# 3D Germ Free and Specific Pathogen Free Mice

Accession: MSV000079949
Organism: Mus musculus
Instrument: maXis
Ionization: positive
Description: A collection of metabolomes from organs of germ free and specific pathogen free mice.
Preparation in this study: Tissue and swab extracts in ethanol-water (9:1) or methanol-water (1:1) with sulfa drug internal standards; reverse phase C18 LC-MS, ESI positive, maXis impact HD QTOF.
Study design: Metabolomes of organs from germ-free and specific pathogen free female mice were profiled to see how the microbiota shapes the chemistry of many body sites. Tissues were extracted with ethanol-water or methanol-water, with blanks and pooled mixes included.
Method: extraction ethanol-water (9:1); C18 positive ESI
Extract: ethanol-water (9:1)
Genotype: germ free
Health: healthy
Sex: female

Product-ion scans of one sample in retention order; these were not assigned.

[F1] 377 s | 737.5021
737.497:100 184.077:17 438.192:14 326.193:13 481.232:13 104.077:12 205.111:12 206.131:12 278.871:12 677.275:11 604.295:11 617.018:11 227.030:10 273.204:10 497.205:10 597.128:10 487.251:10 634.156:10 254.156:10 147.043:9 176.136:9 252.072:9 349.281:9 489.289:9 225.090:9 421.236:9 524.242:9 279.190:9

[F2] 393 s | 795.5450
795.540:100 184.072:36 500.270:15 104.127:14 521.286:13 105.113:12 284.174:12 734.178:12 500.309:11 793.580:11 337.272:11 520.161:11 132.100:10 135.119:10 304.143:10 440.666:10 478.283:10 210.125:10 606.040:10 404.486:9 603.297:9 186.192:9 551.746:9 645.255:9 455.182:9 515.092:9 520.323:9 536.238:9

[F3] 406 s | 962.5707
454.293:100 313.273:33 455.296:26 436.283:23 437.286:8 314.276:7 456.294:6 393.241:5 282.279:3 394.239:2

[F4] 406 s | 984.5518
476.273:100 531.269:36 532.271:34 477.278:26 433.229:15 454.298:11 476.337:10 478.289:10 532.388:8 338.277:8 436.277:8 377.267:8 534.285:7 439.228:7 533.287:7 485.348:6 647.227:6 708.462:6 437.276:6 534.890:6 395.984:6 411.319:6 646.251:6 324.077:5 531.043:5 360.303:5 513.257:5 197.102:5

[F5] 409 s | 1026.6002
518.320:100 519.325:41 496.340:23 520.325:16 534.296:15 497.343:14 104.107:9 535.300:7 184.074:6 498.341:6 547.403:6 519.445:5 1013.644:5 432.658:5 478.318:5 547.358:5 1024.733:5 518.396:5 500.418:5 105.865:4 501.722:4 515.498:4 547.710:4 488.268:4 521.391:4 538.302:4 459.258:4 546.355:4

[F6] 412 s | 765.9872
518.322:100 496.336:73 104.108:35 519.325:22 328.173:20 484.319:18 459.245:16 71.980:15 189.072:14 240.098:14 518.408:14 617.273:14 706.035:13 497.257:13 504.352:12 432.740:12 497.332:12 321.228:12 483.077:12 571.336:12 665.391:12 762.971:12 419.226:11 529.300:11 599.510:11 625.504:11 706.305:11 707.473:11

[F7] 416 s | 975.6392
496.339:100 497.342:32 544.334:16 184.074:10 478.334:9 498.344:8 496.446:8 496.801:8 789.414:7 257.178:7 203.108:7 496.159:7 312.924:6 544.384:6 363.268:6 625.226:6 98.984:6 104.110:6 481.307:6 860.515:6 910.471:6 547.352:5 169.131:5 479.314:5 496.414:5 506.037:5 86.097:5 339.241:5

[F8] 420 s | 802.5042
544.336:100 507.273:25 802.500:25 104.108:24 545.343:22 480.307:18 502.323:15 486.272:14 431.352:13 523.365:12 799.397:12 279.179:12 767.126:12 201.132:12 414.275:11 661.004:11 210.120:11 541.822:11 231.124:11 410.287:11 467.296:11 503.333:11 506.184:11 522.368:11 544.426:11 334.214:10 759.043:10 86.095:10

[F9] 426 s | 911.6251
911.620:100 115.077:19 330.930:18 617.180:18 478.344:18 490.313:17 230.071:16 735.553:16 270.228:15 341.714:15 359.184:15 608.431:15 244.125:15 585.026:15 231.179:15 233.176:15 117.089:14 371.168:14 448.745:14 594.357:14 815.627:14 130.068:14 146.068:14 201.085:14 767.441:14 331.173:13 246.972:13 532.865:13

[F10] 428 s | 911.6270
911.622:100 818.461:16 446.217:15 532.326:15 728.319:15 249.964:14 570.326:13 616.235:13 511.354:13 745.094:13 908.696:13 474.310:12 676.374:12 518.336:12 463.300:12 555.062:12 200.187:12 366.008:12 614.376:12 826.055:12 175.134:12 436.304:12 396.783:11 529.315:11 570.378:11 149.023:11 245.229:11 439.328:11

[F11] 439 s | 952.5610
504.305:100 471.243:23 505.303:20 503.188:17 472.253:13 461.266:12 473.241:10 487.187:10 343.246:10 337.284:10 606.319:9 164.013:9 503.159:9 471.288:9 334.949:9 487.790:9 504.410:9 550.258:8 366.169:8 577.129:8 435.229:8 468.208:8 245.107:8 503.290:8 371.030:7 493.223:7 202.932:7 505.196:7

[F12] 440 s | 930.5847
341.303:100 342.309:38 482.324:33 483.323:13 338.272:12 493.231:10 343.306:9 682.638:9 487.216:9 153.162:9 543.337:8 471.265:7 614.358:7 317.126:7 337.272:7 547.375:7 640.156:7 376.128:7 699.417:7 246.145:7 442.216:7 534.251:7 783.404:7 421.277:6 455.176:6 473.206:6 647.277:6 204.101:6

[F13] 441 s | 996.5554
548.295:100 546.354:37 547.355:30 549.298:28 471.251:12 550.306:11 549.375:11 461.266:10 479.293:10 341.303:9 549.415:9 184.090:8 408.836:8 414.260:8 585.724:7 202.129:7 207.999:7 510.415:7 533.264:7 548.463:7 355.198:6 155.011:6 572.278:6 359.142:6 146.987:6 169.040:6 435.773:6 526.317:6

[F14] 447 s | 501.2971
461.264:100 462.263:22 341.303:20 443.249:18 195.002:7 315.080:6 119.090:6 372.302:5 120.965:5 109.102:5 344.003:5 432.980:5 165.091:5 177.115:5 443.400:5 158.956:5 497.261:5 140.081:5 176.994:5 461.120:5 164.006:4 327.287:4 180.147:4 444.253:4 336.402:4 342.299:4 361.290:4 202.200:4

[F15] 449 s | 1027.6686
546.351:100 547.352:30 487.280:13 104.106:9 525.370:9 524.373:9 86.097:7 464.323:7 583.618:6 482.304:6 551.382:5 448.450:5 526.364:5 547.282:5 188.101:5 546.283:5 507.419:5 536.565:5 507.366:5 647.970:5 133.971:5 506.345:4 504.303:4 550.374:4 547.403:4 407.867:4 525.452:4 548.399:4

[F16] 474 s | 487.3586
487.360:100 98.990:7 202.123:7 216.135:7 313.290:7 115.075:6 276.254:6 135.122:6 137.091:6 368.194:6 201.048:6 337.201:6 183.040:6 353.267:6 461.462:6 427.217:6 360.266:6 423.466:6 188.114:5 155.013:5 218.157:5 131.072:5 251.062:5 377.267:5 378.275:5 138.098:5 105.069:5 227.953:5

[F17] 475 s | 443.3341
443.331:100 441.296:22 315.279:13 109.100:13 440.441:9 313.286:9 260.995:8 98.988:8 179.055:8 284.291:8 263.978:8 381.941:8 425.670:8 140.951:7 329.240:7 99.866:7 121.099:7 180.096:7 293.229:7 271.301:7 136.075:7 148.924:7 177.057:7 237.107:7 279.150:7 441.340:7 124.993:7 181.119:7

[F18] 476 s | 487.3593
487.361:100 367.190:16 82.948:13 109.032:12 306.940:11 91.054:11 158.072:11 368.190:10 86.101:10 244.106:10 95.048:10 241.140:10 168.952:9 190.154:9 271.203:9 381.126:9 405.066:9 284.123:9 198.962:9 336.366:9 285.156:8 242.293:8 261.136:8 467.352:8 201.110:8 165.109:7 225.072:7 281.186:7

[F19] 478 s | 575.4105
575.406:100 242.283:25 310.982:16 259.171:16 200.037:15 183.161:14 376.246:14 393.038:14 151.157:13 319.072:13 367.199:13 133.082:13 233.174:13 379.273:13 313.307:12 165.127:12 277.260:12 315.217:12 290.095:11 353.267:11 476.871:11 322.280:11 461.282:11 462.231:11 322.241:11 193.046:10 229.158:10 274.984:10

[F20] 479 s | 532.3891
532.389:100 132.105:58 329.214:37 310.236:32 184.050:29 108.089:28 242.283:28 205.159:27 233.174:27 335.236:27 297.979:26 495.445:26 102.099:25 309.246:25 365.191:25 265.158:24 251.094:24 298.175:24 94.070:23 175.130:23 190.156:23 137.107:23 161.027:23 343.734:23 367.188:23 100.112:22 157.084:22 117.090:22

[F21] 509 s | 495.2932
495.289:100 185.080:62 167.071:27 184.072:20 168.073:18 151.015:16 107.054:14 323.149:14 493.279:13 435.270:13 303.176:13 107.015:12 373.212:12 171.096:12 183.063:12 188.063:12 201.138:12 322.141:12 139.077:12 122.070:11 379.199:11 120.083:11 186.089:11 253.127:11 266.282:11 322.357:11 378.190:11 80.065:11

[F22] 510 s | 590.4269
108.087:100 117.090:76 137.107:72 353.265:67 534.336:43 512.362:39 251.144:38 367.283:37 433.340:36 108.907:36 211.210:35 510.321:34 291.217:34 453.299:34 505.371:34 509.298:34 149.082:32 224.169:31 500.552:31 79.066:31 449.278:31 233.175:30 175.134:30 213.107:30 315.083:30 345.206:30 119.853:29 157.119:29

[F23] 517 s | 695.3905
695.392:100 311.288:12 692.375:11 396.392:10 379.293:9 167.113:9 138.910:9 184.071:9 112.094:8 363.293:8 333.263:8 395.004:7 574.335:7 693.497:7 420.245:7 267.097:7 291.207:7 339.185:7 380.279:7 381.200:7 601.971:7 378.159:7 413.267:7 651.436:7 229.911:7 544.380:7 191.128:7 217.107:7

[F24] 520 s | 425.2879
425.287:100 98.985:3 299.182:3 171.140:3 120.081:2 338.319:2 321.136:2 408.965:2 135.122:2 173.096:2 380.424:2 315.161:2 335.936:2 101.057:2 311.137:2 169.029:2 409.166:2 393.035:2 239.089:2 421.803:2 109.107:2 342.291:2 371.325:2 131.088:2 407.872:2 333.209:2 155.008:2 163.148:2

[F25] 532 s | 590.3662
590.365:100 530.347:61 280.152:34 216.139:28 418.218:20 531.346:19 234.152:18 262.143:17 478.243:15 281.144:13 358.198:13 588.348:13 293.204:13 441.324:12 337.220:11 414.254:11 459.138:11 471.325:11 309.208:10 188.146:10 470.321:10 179.071:10 83.084:9 190.154:9 189.129:9 321.238:9 180.104:9 418.173:9

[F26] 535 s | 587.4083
587.413:100 421.254:73 234.149:29 262.144:25 418.215:24 280.152:22 169.027:19 585.385:19 412.400:18 530.339:17 172.790:16 410.284:16 422.253:15 259.715:15 148.100:15 217.151:15 256.140:15 195.003:14 279.954:14 265.271:14 198.108:14 278.136:14 322.165:14 571.432:14 244.131:13 380.288:13 473.197:13 492.702:13

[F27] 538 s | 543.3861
543.386:100 227.096:13 385.181:13 192.141:11 149.996:11 342.302:11 540.861:11 534.560:11 378.306:10 132.100:10 239.218:10 275.053:10 282.277:10 256.261:10 193.021:10 181.104:10 184.066:9 235.076:9 210.077:9 128.027:9 294.176:9 241.044:8 416.334:8 398.317:8 153.091:7 343.227:7 435.259:7 481.916:7

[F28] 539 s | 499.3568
499.362:100 335.220:61 442.303:20 111.055:19 81.073:15 169.126:15 192.922:15 138.068:15 431.307:15 267.156:15 188.109:14 254.200:14 226.255:13 163.115:13 309.250:12 483.327:12 136.101:12 326.200:12 366.149:12 465.254:12 387.220:12 436.205:12 465.223:12 285.110:12 234.108:11 317.282:11 497.266:11 331.166:11

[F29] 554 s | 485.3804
485.383:100 341.307:34 131.106:15 448.332:14 463.416:14 451.985:14 483.283:13 295.986:13 471.004:13 427.448:13 376.202:12 98.988:12 278.237:12 442.300:12 91.053:12 129.093:12 257.258:12 399.326:11 149.004:11 482.541:11 183.038:11 483.397:11 343.263:11 166.810:10 399.247:10 483.327:10 343.222:10 357.246:10

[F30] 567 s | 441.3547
441.353:100 125.026:20 205.130:19 81.073:19 366.004:19 200.054:18 418.921:18 123.115:13 138.138:13 170.159:12 258.145:12 419.328:12 167.036:11 149.133:11 194.199:11 439.203:11 139.081:11 251.125:11 400.228:11 282.177:10 299.254:10 381.371:10 353.226:10 423.372:10 254.276:9 353.854:9 379.258:9 424.403:9
